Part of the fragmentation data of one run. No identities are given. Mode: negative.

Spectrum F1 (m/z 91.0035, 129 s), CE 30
# > 50 %
44.9981

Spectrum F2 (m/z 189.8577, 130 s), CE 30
# 4–15 %
61.9882	146.9383
# 15–50 %
102.9486	161.8755	189.8576
# > 50 %
143.8648

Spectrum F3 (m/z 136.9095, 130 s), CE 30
# 4–15 %
90.9039	136.9101
# 15–50 %
93.0344
# > 50 %
92.9198

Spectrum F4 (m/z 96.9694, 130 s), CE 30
# > 50 %
78.9589

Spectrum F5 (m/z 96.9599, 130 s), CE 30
# 4–15 %
78.9589
# > 50 %
96.9599

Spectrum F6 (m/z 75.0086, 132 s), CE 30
# ≤ 4 %
72.9930
# > 50 %
75.0086

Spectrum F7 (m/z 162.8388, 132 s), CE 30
# ≤ 4 %
59.0137	73.0294	91.0553	119.0501
# > 50 %
162.8387

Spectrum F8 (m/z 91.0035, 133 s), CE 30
# > 50 %
44.9981

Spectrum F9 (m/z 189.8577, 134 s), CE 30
# 4–15 %
61.9882	146.9383
# 15–50 %
102.9485	161.8754	189.8575
# > 50 %
143.8647

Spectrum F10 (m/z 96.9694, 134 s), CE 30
# > 50 %
78.9590

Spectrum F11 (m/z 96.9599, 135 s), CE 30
# 4–15 %
78.9589
# > 50 %
96.9599

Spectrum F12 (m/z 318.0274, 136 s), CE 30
# 15–50 %
128.8782	172.8676
# > 50 %
270.0059	272.0222

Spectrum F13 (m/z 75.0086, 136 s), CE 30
# ≤ 4 %
72.9930
# > 50 %
75.0086

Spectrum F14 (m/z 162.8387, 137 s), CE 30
# ≤ 4 %
59.0137	73.0294	91.0552	119.0501
# > 50 %
162.8386

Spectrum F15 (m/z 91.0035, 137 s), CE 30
# > 50 %
44.9981

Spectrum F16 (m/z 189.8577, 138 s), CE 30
# 4–15 %
61.9882	102.9485	146.9383
# 15–50 %
161.8754	189.8576
# > 50 %
143.8647

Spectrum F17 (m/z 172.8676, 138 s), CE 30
# 4–15 %
111.0816	130.0874	131.0828
# > 50 %
128.8779

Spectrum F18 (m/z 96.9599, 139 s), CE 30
# 4–15 %
78.9589
# > 50 %
96.9599

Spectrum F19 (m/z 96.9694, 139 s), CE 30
# > 50 %
78.9589

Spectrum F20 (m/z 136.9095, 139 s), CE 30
# ≤ 4 %
109.0298	136.9091
# 15–50 %
93.0344
# > 50 %
92.9199

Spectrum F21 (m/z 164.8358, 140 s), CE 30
# ≤ 4 %
71.8924	96.9599	127.8712
# 15–50 %
147.0449
# > 50 %
164.8358

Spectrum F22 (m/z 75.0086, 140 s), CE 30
# ≤ 4 %
72.9930
# > 50 %
75.0086

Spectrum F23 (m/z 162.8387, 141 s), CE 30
# ≤ 4 %
59.0138	73.0294	91.0553	119.0501
# > 50 %
162.8387

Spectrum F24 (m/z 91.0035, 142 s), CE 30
# > 50 %
44.9981

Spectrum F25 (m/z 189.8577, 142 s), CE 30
# 4–15 %
61.9882	146.9382
# 15–50 %
102.9486	161.8755	189.8577
# > 50 %
143.8648

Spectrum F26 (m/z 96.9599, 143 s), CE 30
# 4–15 %
78.9589
# > 50 %
96.9599

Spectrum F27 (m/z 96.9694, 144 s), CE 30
# > 50 %
78.9590

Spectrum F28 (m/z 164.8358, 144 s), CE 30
# ≤ 4 %
56.9127	60.0736	96.9601
# 4–15 %
72.0091
# 15–50 %
147.0447
# > 50 %
164.8358

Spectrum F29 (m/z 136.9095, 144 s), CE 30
# ≤ 4 %
74.0464
# 4–15 %
90.9044	136.9096
# 15–50 %
93.0344
# > 50 %
92.9198

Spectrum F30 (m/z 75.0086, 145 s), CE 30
# ≤ 4 %
72.9930
# > 50 %
75.0086

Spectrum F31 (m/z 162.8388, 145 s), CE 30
# ≤ 4 %
44.9982	59.0137	73.0293	91.0553	119.0500
# > 50 %
162.8387

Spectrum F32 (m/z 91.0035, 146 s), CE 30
# > 50 %
44.9981

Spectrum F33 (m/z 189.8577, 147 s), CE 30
# 4–15 %
61.9882	102.9486	146.9383	189.8576
# 15–50 %
161.8755
# > 50 %
143.8648

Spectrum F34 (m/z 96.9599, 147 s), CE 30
# 4–15 %
78.9589
# > 50 %
96.9599

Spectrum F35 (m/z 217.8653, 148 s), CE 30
# 4–15 %
60.0352	108.0132	172.8682
# 15–50 %
88.0403	146.0824
# > 50 %
127.8699

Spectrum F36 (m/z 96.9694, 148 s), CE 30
# > 50 %
78.9589

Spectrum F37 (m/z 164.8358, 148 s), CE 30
# ≤ 4 %
96.9594	119.0510	144.1494	147.0579	148.0479
# 4–15 %
147.0453
# > 50 %
164.8359

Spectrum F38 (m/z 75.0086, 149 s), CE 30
# ≤ 4 %
72.9931
# > 50 %
75.0086

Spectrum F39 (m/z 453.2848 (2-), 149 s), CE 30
# 4–15 %
128.1906	175.2940	217.8604	256.9525	263.8667	306.3308	571.9231	737.4370
# > 50 %
407.2792

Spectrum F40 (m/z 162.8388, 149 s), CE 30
# ≤ 4 %
59.0137	73.0294	74.0328	91.0551	119.0501
# > 50 %
162.8387

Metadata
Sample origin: Mus musculus
MS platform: Thermo Orbitrap Exploris 120
Sample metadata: dose: 0 mg/kg; extract: 80% methanol-water; material: ileal contents; time: 8 weeks; treatment: saline control (gavage); strain: C57BL/6J
Data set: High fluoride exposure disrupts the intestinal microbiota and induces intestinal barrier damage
